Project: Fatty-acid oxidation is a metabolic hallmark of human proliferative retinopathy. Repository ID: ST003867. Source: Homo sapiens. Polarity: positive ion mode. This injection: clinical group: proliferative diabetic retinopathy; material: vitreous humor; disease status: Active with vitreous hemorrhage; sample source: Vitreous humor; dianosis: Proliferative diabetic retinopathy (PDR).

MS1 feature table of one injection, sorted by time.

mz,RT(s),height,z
310.201,445,1.0e6,1
236.186,445,4.2e5,-
300.217,445,1.5e5,-
217.105,445,1.3e5,-
364.121,445,2.6e5,-
332.183,445,2.2e5,-
210.053,445,1.3e5,-
247.144,446,1.4e6,1
288.217,446,8.0e5,1
337.113,446,3.2e5,-
188.071,446,3.2e5,1
136.048,446,2.7e5,-
312.217,446,2.0e5,1
162.050,447,5.1e5,-
72.081,447,1.2e6,-
118.086,447,1.2e6,-
102.128,447,9.9e5,-
172.094,447,1.3e5,-
286.090,447,1.1e5,-
126.136,448,2.1e5,-
70.065,448,1.9e5,-
261.145,448,1.6e5,-
114.066,448,7.0e5,-
73.084,448,2.6e5,-
80.131,449,1.2e6,-
170.100,449,1.2e6,1
366.012,449,2.4e5,-
501.987,449,5.6e5,1
230.038,449,5.2e5,1
83.060,449,4.9e5,1
434.000,449,4.3e5,1
437.086,449,3.7e5,1
569.975,449,2.5e5,-
637.962,449,1.4e5,-
705.949,449,1.2e5,-
773.937,449,1.2e5,-
163.053,450,8.8e5,1
141.000,450,7.5e5,-
573.061,450,4.1e5,1
505.073,450,4.0e5,1
